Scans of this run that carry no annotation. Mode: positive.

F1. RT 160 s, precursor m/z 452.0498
strong (>30%): 307.0459 333.0080 351.0176 406.0615
medium (5-30%): 159.9949 162.0519 237.0325 259.0080 263.0236 299.0575 301.9884 335.0049 352.0208 407.0670

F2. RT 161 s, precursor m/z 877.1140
strong (>30%): 351.0191 406.0605 450.0500
medium (5-30%): 206.0252 223.0261 307.0470 352.0223 407.0626 408.0596 451.0521 452.0495
weak (<5%): 333.0107

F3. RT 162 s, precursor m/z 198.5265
strong (>30%): 125.0043 126.0101
medium (5-30%): 97.9963 140.9970 144.0254
weak (<5%): 71.9923 110.0052 138.0050 156.0253

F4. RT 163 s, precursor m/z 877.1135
strong (>30%): 351.0195 406.0605 450.0506
medium (5-30%): 206.0247 223.0266 307.0472 333.0079 352.0215 407.0632 408.0588 451.0530 452.0481
weak (<5%): 237.0314 353.0131

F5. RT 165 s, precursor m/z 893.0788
strong (>30%): 351.0196 406.0581 422.0264 440.0370 466.0150 484.0285
medium (5-30%): 399.0424 408.0090 446.0809 450.0493 467.0175 485.0287 849.0887 893.0850

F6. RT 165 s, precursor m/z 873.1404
strong (>30%): 351.0181 406.0618 450.0501
medium (5-30%): 201.0445 206.0251 223.0245 237.0310 307.0478 333.0087 384.0781 399.0423 414.0508 428.0697 446.0798

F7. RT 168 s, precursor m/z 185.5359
strong (>30%): 125.0041
medium (5-30%): 126.0120 141.0002 142.0060 156.0239 182.0258

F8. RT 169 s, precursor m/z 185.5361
strong (>30%): 125.0038
medium (5-30%): 126.0091 140.9990 156.0232 182.0255
weak (<5%): 127.0010 142.0056

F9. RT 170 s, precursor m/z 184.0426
strong (>30%): 125.0040
medium (5-30%): 126.0111 140.9995 142.0065 152.0119 156.0217
weak (<5%): 97.9941 138.0109 157.0254

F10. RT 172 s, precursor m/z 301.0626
strong (>30%): 125.0042 126.0118
medium (5-30%): 97.9967 111.0203 112.0867 127.0183 140.9967 144.0223 156.0236 165.0217 175.1174 193.0178 201.0425 218.0114

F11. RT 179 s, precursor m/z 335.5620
strong (>30%): 125.0032 126.0112
medium (5-30%): 138.0121 139.0206 144.0222 149.0324 152.0172 167.0281 178.0419 182.0250 184.0159 203.0422 209.0126 236.0228

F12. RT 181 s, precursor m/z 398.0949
strong (>30%): 113.0294 125.0047 126.0121 139.0320 140.9993 156.0223 167.0274
medium (5-30%): 85.0118 107.0602 112.0223 124.0232 152.0165 182.0249 241.0628

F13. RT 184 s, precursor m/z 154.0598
strong (>30%): 127.0348
medium (5-30%): 101.0196 101.0399 107.0294 109.0460 121.0430 128.0383 129.0448 141.0147 141.0529 151.0373
weak (<5%): 75.0219 136.0333

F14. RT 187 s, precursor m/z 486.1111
strong (>30%): 125.0044 126.0108 144.0219 156.0211 173.0707 189.0656 201.0647 219.0771 227.0500
medium (5-30%): 109.0660 140.9994 152.0511 199.0544 209.0129

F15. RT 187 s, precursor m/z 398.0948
strong (>30%): 125.0042 126.0117 138.0379 140.9997 144.0230 201.0444
medium (5-30%): 139.0332 149.0351 156.0242 167.0277 176.0508 182.0257 183.0384 195.0255

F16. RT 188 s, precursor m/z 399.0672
strong (>30%): 125.0045 126.0121 201.0439
medium (5-30%): 128.0080 138.0379 140.9982 144.0225 156.0225 167.0255 177.0608 181.0219 182.0245 195.0333 209.0095

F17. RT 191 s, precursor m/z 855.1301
strong (>30%): 239.0124 396.0431
medium (5-30%): 227.0487 240.0173 365.0242 384.0794 397.0458 428.0697
weak (<5%): 241.0099 398.0414

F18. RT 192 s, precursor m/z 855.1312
strong (>30%): 239.0126 384.0795 396.0424
medium (5-30%): 195.0213 199.0545 201.0448 227.0497 240.0191 365.0251 385.0787 397.0432 428.0689
weak (<5%): 241.0125 352.0547

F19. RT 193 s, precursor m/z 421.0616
strong (>30%): 125.0035 126.0122 144.0221 201.0452
medium (5-30%): 85.0117 126.0369 140.9996 152.0164 156.0231 167.0255 183.0331 195.0323 196.0410 227.0260

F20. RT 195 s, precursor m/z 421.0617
strong (>30%): 125.0050 126.0119 144.0236 156.0225 201.0454
medium (5-30%): 113.0298 140.9980 152.0178 167.0271 182.0261 183.0323 195.0298 196.0432 219.0597

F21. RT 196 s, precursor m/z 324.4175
strong (>30%): 125.0039 126.0118
medium (5-30%): 113.0275 124.0212 135.0562 138.0132 140.0161 141.0000 144.0237 156.0233 182.0259 212.0309 239.0142 241.0374

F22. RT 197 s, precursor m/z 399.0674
strong (>30%): 125.0041 126.0115
medium (5-30%): 138.0373 140.9985 144.0234 156.0207 182.0276 184.0146 195.0330 201.0462 241.0376 268.0484 294.0523 348.0622

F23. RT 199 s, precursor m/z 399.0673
strong (>30%): 125.0035 126.0116 201.0488
medium (5-30%): 99.0010 138.0354 139.0323 141.0010 144.0230 149.0305 156.0221 195.0197 209.0116 229.0398 241.0366

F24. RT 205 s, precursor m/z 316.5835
strong (>30%): 143.0739 144.0803
medium (5-30%): 125.0042 126.0113 130.0662 137.0356 142.0638 146.0598 149.0342 168.0833 193.0185 200.0687 216.0838 217.0970

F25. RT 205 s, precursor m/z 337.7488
strong (>30%): 125.0041 126.0116
medium (5-30%): 141.0034 144.0223 149.0380 152.0178 156.0229 165.0304 167.0303 182.0315 195.0337 201.0963 204.0438 244.0723

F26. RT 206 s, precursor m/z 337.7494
strong (>30%): 125.0045 126.0123
medium (5-30%): 140.9994 144.0226 152.0168 156.0236 165.0293 167.0290 167.0712 201.0998 209.0107 227.0491 241.0427 244.0722

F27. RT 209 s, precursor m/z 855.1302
strong (>30%): 227.0486 384.0793
medium (5-30%): 126.0117 167.0270 184.0424 195.0214 199.0532 201.0443 352.0528 385.0809 386.0776 396.0762 428.0690 793.1288

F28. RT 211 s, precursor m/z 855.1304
strong (>30%): 227.0485 384.0784
medium (5-30%): 167.0270 184.0433 199.0534 201.0442 228.0515 338.0907 350.0907 352.0528 385.0815 386.0770 428.0687 793.1293

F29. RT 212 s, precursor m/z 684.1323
strong (>30%): 227.0491 303.0107 561.0780
medium (5-30%): 167.0795 195.0221 199.0521 408.0705 418.0411 529.0468 562.0771 563.0732 587.0562 590.1096 608.1176

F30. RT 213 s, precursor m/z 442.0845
strong (>30%): 125.9641 239.0119
medium (5-30%): 125.0041 126.0117 152.0165 156.0222 167.0289 181.0226 195.0254 213.0399 221.0004 240.0094 252.9830 253.9884

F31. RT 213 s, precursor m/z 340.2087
strong (>30%): 125.0042 126.0112 140.9999 165.0271
medium (5-30%): 144.0229 150.0152 167.0253 167.0694 192.0396 193.0187 195.0274 209.0128 211.0256 244.0700

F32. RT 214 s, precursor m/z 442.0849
strong (>30%): 125.9651 239.0116
medium (5-30%): 125.0040 126.0124 140.9983 144.0228 152.0175 156.0219 167.0327 195.0356 201.0450 221.0022 240.0147 252.9861

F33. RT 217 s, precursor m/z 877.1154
strong (>30%): 351.0197 384.0794 406.0618 789.1382
medium (5-30%): 199.0565 201.0479 227.0486 386.0735 407.0619 408.0594 418.0595 450.0508 531.0670 790.1395

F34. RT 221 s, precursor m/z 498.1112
strong (>30%): 239.0124
medium (5-30%): 125.0041 125.9647 141.0008 156.0229 156.0475 201.0455 221.0007 240.0147 241.0036 253.0300 297.0907 365.0250
weak (<5%): 195.0227

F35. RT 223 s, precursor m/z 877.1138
strong (>30%): 351.0189 406.0611 450.0495
medium (5-30%): 227.0478 263.0163 307.0481 333.0080 352.0218 384.0769 407.0607 408.0533 428.0686 451.0541 789.1335

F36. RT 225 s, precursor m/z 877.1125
strong (>30%): 351.0201 406.0608 450.0524
medium (5-30%): 227.0499 307.0457 333.0119 352.0245 353.0183 384.0787 407.0616 408.0586 428.0707 451.0533 789.1249

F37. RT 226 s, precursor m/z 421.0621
strong (>30%): 113.0289 125.0036 125.9660 126.0114 144.0220 227.0487 239.0131
medium (5-30%): 112.0214 140.9998 149.0347 156.0212 167.0242 201.0450 240.0234

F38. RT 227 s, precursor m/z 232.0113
strong (>30%): 134.0474 149.0346 150.0418 199.0310 200.0385 232.0118
medium (5-30%): 121.0377 133.0391 135.0476 145.0380 164.0023 182.0151 184.0432 201.0409

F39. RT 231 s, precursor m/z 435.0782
strong (>30%): 125.0046 126.0108 152.0166 156.0226 167.0256 167.0435
medium (5-30%): 111.0188 113.0304 140.9964 144.0210 167.0848 201.0484 209.0124 253.0387

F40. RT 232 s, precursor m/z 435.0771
strong (>30%): 111.0182 125.0036 126.0108 152.0172 156.0227 167.0276 193.0182 227.0494 239.0128
medium (5-30%): 112.0225 140.9992 144.0238 149.0330 201.0447

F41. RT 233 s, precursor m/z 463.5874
strong (>30%): 125.0036 126.0114 156.0206 209.0112 248.0662 294.0728
medium (5-30%): 141.0000 144.0205 167.0264 176.0797 201.0440 218.0605 227.0501 241.0388

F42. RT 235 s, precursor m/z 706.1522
strong (>30%): 167.0458 181.0609 291.0901 306.0672 338.0918
medium (5-30%): 126.0122 137.0339 149.0350 273.0661 285.0094 317.0392 339.0945 372.0777 416.0687

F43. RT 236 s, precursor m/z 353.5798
strong (>30%): 125.0036 168.0096 197.0936 204.0432 227.1297 291.0897
medium (5-30%): 104.0493 120.0448 123.0786 126.0130 137.0331 167.0489 198.0993 292.0919

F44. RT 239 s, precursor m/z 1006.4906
strong (>30%): 155.0835 263.1401 367.2316 395.2269 464.2143 1006.4905
medium (5-30%): 110.0719 400.1954 549.2991 563.2792 808.8829 809.3822 809.8792 810.3605

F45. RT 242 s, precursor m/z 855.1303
strong (>30%): 227.0482 384.0790
medium (5-30%): 126.0129 167.0273 184.0429 199.0524 201.0451 239.0126 338.0888 352.0536 385.0818 386.0767 396.0445 428.0645

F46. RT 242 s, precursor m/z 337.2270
strong (>30%): 105.0701 188.1431
medium (5-30%): 106.0734 184.0437 189.1465 331.2141 337.2297
weak (<5%): 269.0540 313.2007 332.2167

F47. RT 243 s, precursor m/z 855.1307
strong (>30%): 227.0487 384.0786
medium (5-30%): 167.0273 184.0421 199.0530 201.0448 228.0518 352.0521 385.0793 386.0767 428.0702
weak (<5%): 167.0814 338.0915 396.0757

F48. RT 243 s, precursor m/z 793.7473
strong (>30%): 213.0878 263.1398 284.1245 514.1751 763.9152
medium (5-30%): 110.0718 183.1491 197.1290 211.1457 214.0894 230.1114 310.1370 339.2067 764.4276

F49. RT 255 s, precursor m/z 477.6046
strong (>30%): 126.0105 184.0418 276.0977 304.0928 322.1005
medium (5-30%): 125.0030 144.0240 156.0221 181.0599 209.0126 227.0500 241.0384 246.0859 277.1024

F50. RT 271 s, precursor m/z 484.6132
strong (>30%): 125.0035 126.0138 140.9977 156.0215 227.0491 241.0370 290.1138 336.1176
medium (5-30%): 144.0217 199.0517 209.0117 215.0469 260.1015 291.1176

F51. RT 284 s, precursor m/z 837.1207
strong (>30%): 167.0273 199.0549 227.0502 761.1108 761.1337 793.1456 794.1464
medium (5-30%): 184.0417 195.0210 241.0388 253.0393 285.0200 759.1566 795.1531

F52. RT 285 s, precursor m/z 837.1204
strong (>30%): 199.0522 227.0486 727.1174 761.1093 793.1304 794.1355
medium (5-30%): 167.0262 184.0443 193.0594 241.0394 268.0497 344.0412 759.1411 795.1293

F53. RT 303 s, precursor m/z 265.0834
strong (>30%): 165.0719 167.0853
medium (5-30%): 152.0616 166.0770 168.0881

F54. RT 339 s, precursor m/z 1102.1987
strong (>30%): 120.0799 136.0767 248.1244 416.2196 440.2171
medium (5-30%): 129.1035 130.0471 147.0764 219.1496 230.1155 270.1453 398.2096 417.2170 441.2188

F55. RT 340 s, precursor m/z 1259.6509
strong (>30%): 248.1285 416.2160 417.2177
medium (5-30%): 136.0757 141.1058 147.0791 169.0956 223.1094 270.1463 288.1596 384.0858 398.2030 418.2167 440.2135

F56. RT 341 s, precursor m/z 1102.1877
strong (>30%): 120.0802 136.0765 147.0770 248.1251 398.2050 416.2155 440.2133
medium (5-30%): 129.1052 231.1048 270.1442 287.1406 376.1892 417.2235 702.3499

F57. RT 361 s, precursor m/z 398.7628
strong (>30%): 124.9999 337.2057
medium (5-30%): 85.0268 163.0151 181.0229 184.0744 216.9849 319.1979 331.2099 338.1888 338.2114 339.2131 355.2072 396.3124

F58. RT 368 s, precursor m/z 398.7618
strong (>30%): 337.2035
medium (5-30%): 124.9990 163.0178 181.0230 184.0714 216.9800 319.1915 320.1910 331.2132 337.1599 338.2066 339.2229 355.2141 379.3184

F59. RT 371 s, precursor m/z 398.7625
strong (>30%): 163.0144 337.2052
medium (5-30%): 86.0974 125.0010 181.0254 184.0694 216.9801 313.2001 319.1931 320.1806 331.2175 338.2056 339.2198 355.2110

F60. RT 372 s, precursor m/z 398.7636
strong (>30%): 337.2032
medium (5-30%): 124.9980 163.0173 181.0255 184.0733 216.9774 317.1837 319.1931 331.2169 338.2083 339.2244 340.2274 355.2173 357.2341

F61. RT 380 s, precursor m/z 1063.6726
strong (>30%): 184.0737 520.3403 544.3404
medium (5-30%): 104.1075 521.3438 545.3439 546.3470 1063.6731
weak (<5%): 502.3295 522.3459 526.3303

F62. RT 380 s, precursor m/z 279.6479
strong (>30%): 104.1079 184.0744 190.9642 216.9795
medium (5-30%): 112.9911 125.0004 131.0026 136.9304 149.0153 154.9424 167.0209 172.9539 198.9675 228.9783

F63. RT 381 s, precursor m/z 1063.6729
strong (>30%): 184.0737 520.3413 544.3411
medium (5-30%): 104.1074 502.3303 521.3445 526.3322 542.3228 545.3447 1063.6677
weak (<5%): 522.3467 546.3478

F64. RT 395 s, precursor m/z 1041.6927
strong (>30%): 184.0741 496.3416 546.3577
medium (5-30%): 104.1078 478.3306 497.3453 547.3614 548.3638 1041.6912
weak (<5%): 528.3472

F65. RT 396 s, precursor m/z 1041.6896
strong (>30%): 184.0745 496.3420 546.3582
medium (5-30%): 104.1078 478.3332 497.3457 547.3614 548.3628 1041.6912
weak (<5%): 498.3482 528.3472

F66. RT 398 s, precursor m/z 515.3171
strong (>30%): 104.1080 459.2504
medium (5-30%): 146.9828 184.0740 313.2777 314.2760 415.2265 460.2364 460.2698 478.3370
weak (<5%): 216.9751 334.9663 459.1331 479.3316

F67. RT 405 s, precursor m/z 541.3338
strong (>30%): 104.1082 485.2655
medium (5-30%): 146.9828 184.0746 216.9804 339.2227 339.2918 475.2144 486.2714 504.3472
weak (<5%): 86.0976 240.1022

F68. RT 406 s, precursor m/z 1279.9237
strong (>30%): 184.0747 522.3591
medium (5-30%): 185.0784 523.3609 758.5740 759.5790 760.5874 1279.9247
weak (<5%): 104.1078

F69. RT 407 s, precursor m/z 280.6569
strong (>30%): 149.0248 184.0733
medium (5-30%): 98.9757 104.1089 112.9920 121.0336 124.9988 136.9296 150.0320 154.9419 162.9483 190.9656 216.9794 228.9832

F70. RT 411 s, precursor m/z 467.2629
strong (>30%): 467.2661
medium (5-30%): 163.0141 184.0758 292.3005 337.2102 393.1933 465.2448
weak (<5%): 109.0301 265.1752 357.2348 465.2909

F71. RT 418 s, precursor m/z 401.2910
strong (>30%): 337.2067 339.2214
medium (5-30%): 97.0284 109.0305 125.0018 163.0145 184.0736 319.1983 320.2009 331.2220 338.2044 340.2304 355.2198 357.2302

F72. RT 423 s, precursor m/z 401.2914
strong (>30%): 163.0154 337.2078 338.2089
medium (5-30%): 124.9986 184.0755 216.9804 313.2075 319.1953 331.2171 332.2271 339.2271 340.2236 355.2177 360.2249

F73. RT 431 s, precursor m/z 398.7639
strong (>30%): 337.2063
medium (5-30%): 124.9991 163.0160 181.0301 184.0741 216.9823 257.1046 319.1951 321.2099 331.2179 338.2061 339.2236 355.2186 357.2388

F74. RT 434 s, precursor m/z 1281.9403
strong (>30%): 184.0743 524.3732 758.5732
medium (5-30%): 104.1079 525.3774 759.5769 760.5867 1281.9390
weak (<5%): 185.0775

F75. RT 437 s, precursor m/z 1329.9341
strong (>30%): 184.0743 524.3746
medium (5-30%): 104.1085 185.0772 525.3761 806.5682 807.5765 808.5839 1329.9430
weak (<5%): 546.3545

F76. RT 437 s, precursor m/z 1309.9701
strong (>30%): 184.0741 524.3741
medium (5-30%): 104.1078 525.3740 784.5814 786.6034 787.6027
weak (<5%): 185.0790 506.3659 1309.9602

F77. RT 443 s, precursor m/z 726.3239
strong (>30%): 201.0455 239.0132 313.2746
medium (5-30%): 126.0124 144.0235 152.0177 184.0742 195.0231 202.0487 240.0168 314.2787 365.0309 396.0451
weak (<5%): 156.0224

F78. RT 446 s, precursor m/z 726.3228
strong (>30%): 184.0739 201.0453 239.0136
medium (5-30%): 126.0114 144.0231 152.0169 195.0238 202.0473 313.2734 314.2771 666.4823
weak (<5%): 156.0226 365.0255 542.4871

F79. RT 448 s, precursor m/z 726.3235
strong (>30%): 239.0136
medium (5-30%): 125.9650 184.0748 221.0027 240.0164 313.2759 365.0262 396.0448
weak (<5%): 241.0114

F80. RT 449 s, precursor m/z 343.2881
strong (>30%): 184.0737 264.2705
medium (5-30%): 86.0988 125.0019 256.2668 265.2752 283.2713
weak (<5%): 264.2324

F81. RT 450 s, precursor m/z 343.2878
strong (>30%): 184.0741 264.2709
medium (5-30%): 86.0954 124.9989 256.2655 265.2733
weak (<5%): 96.0785 185.0717

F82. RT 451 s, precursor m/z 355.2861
strong (>30%): 184.0737 264.2708
medium (5-30%): 124.9997 185.0802 265.2726 355.2827
weak (<5%): 184.0438

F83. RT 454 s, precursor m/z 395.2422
strong (>30%): 184.0764 395.2426
medium (5-30%): 98.9735 104.1096 125.0031 185.0792 262.2517 285.1819 303.1822 337.2098 393.2332
weak (<5%): 224.1080

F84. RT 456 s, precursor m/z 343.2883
strong (>30%): 184.0747 264.2684
medium (5-30%): 96.0841 125.0009 265.2697
weak (<5%): 98.9848 185.0767

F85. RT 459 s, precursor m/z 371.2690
strong (>30%): 311.2953
medium (5-30%): 125.0012 184.0740 198.9699 216.9815 234.9957 264.2664 312.2984
weak (<5%): 180.9559 190.9589 258.0430 265.2719 313.3024

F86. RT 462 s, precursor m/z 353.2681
strong (>30%): 184.0744 264.2703
medium (5-30%): 125.0007 185.0795 265.2732

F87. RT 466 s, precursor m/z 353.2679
strong (>30%): 184.0742 264.2697
medium (5-30%): 125.0005 265.2722 353.2649
weak (<5%): 185.0745

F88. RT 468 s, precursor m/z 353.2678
strong (>30%): 184.0743 264.2702
medium (5-30%): 86.0985 125.0008 185.0776 265.2725 353.2667
weak (<5%): 332.2220

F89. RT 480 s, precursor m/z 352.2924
strong (>30%): 184.0746 264.2699
medium (5-30%): 125.0005 185.0777 236.2389 265.2734

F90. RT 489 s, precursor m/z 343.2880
strong (>30%): 184.0747 264.2694
medium (5-30%): 82.0672 86.0983 125.0004 185.0787 236.2416 262.2557 265.2695

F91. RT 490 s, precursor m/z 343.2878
strong (>30%): 184.0750
medium (5-30%): 86.0959 98.9857 125.0000 185.0745 236.2372 262.2527 264.2708
weak (<5%): 104.1078

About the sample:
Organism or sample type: Homo sapiens
MS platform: maXis
Sample: material: plasma
Study: S aureus infection biomarkers
Repository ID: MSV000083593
